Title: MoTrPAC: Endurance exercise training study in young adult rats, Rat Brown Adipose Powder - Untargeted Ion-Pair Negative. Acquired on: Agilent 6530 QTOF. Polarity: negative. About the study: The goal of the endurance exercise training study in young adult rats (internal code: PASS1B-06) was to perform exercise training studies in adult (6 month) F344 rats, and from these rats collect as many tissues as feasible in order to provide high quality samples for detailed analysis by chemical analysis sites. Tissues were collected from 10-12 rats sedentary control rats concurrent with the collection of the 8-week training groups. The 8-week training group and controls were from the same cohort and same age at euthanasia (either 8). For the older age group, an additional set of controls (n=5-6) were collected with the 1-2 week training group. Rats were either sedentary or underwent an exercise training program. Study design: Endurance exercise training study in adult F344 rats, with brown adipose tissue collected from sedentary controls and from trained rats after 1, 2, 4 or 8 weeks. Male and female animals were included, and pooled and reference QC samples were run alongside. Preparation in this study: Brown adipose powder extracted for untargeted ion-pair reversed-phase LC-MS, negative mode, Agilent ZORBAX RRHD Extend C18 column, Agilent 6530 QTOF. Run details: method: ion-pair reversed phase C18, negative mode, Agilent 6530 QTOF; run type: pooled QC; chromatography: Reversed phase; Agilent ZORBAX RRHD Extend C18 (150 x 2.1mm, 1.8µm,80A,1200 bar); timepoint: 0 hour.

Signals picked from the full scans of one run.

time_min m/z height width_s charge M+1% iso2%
8.55 431.033 6.4e4 9 1 16 3
8.55 715.101 6.2e4 7 1 29 8
8.55 1062.164 5.1e4 6 1 42 12
8.55 445.981 5.0e4 6 1 22 7
8.55 428.059 3.9e4 8 1 15 2
8.55 218.104 2.6e4 6 1 11 -
8.55 565.167 2.5e4 5 1 24 4
8.55 281.099 2.0e4 7 1 12 -
8.55 318.029 2.0e4 7 1 18 7
8.55 1084.145 1.7e4 6 1 41 17
8.55 303.081 1.3e4 7 1 11 -
8.56 800.078 1.3e4 9 - - -
8.56 516.011 1.1e4 12 - - -
9.06 611.146 8.6e5 7 1 28 14
9.06 633.127 1.2e5 7 1 26 14
9.06 655.108 2.0e4 8 1 32 16
9.06 649.093 1.3e4 8 1 37 23
9.13 554.123 1.8e4 6 1 23 13
9.23 629.135 2.0e4 6 1 23 7
9.30 982.993 5.6e5 4 1 21 4
9.30 980.018 2.7e5 4 1 21 5
9.33 613.140 3.0e4 6 1 25 6
9.35 604.069 1.1e4 5 1 19 -
9.36 672.007 1.2e4 7 1 21 -
9.38 565.048 3.1e5 6 1 18 5
9.38 587.030 4.5e4 6 1 19 6
9.38 1131.101 1.5e4 5 1 37 16
9.38 1153.083 1.1e4 5 1 39 14
9.40 1172.129 4.0e4 5 1 42 15
9.40 1194.111 3.0e4 5 1 42 13
9.41 606.076 7.5e5 6 1 21 5
9.41 628.056 8.4e4 7 1 20 6
9.41 713.034 2.1e4 7 1 24 7
9.41 691.052 1.2e4 7 1 24 9
9.66 558.065 1.5e5 6 1 20 4
9.66 643.042 2.5e4 6 1 19 7
9.66 580.046 1.3e4 5 1 16 7
9.66 665.024 9.9e3 7 1 22 -
9.66 1139.116 9.3e3 5 1 32 11
9.73 402.996 9.1e3 5 1 10 -
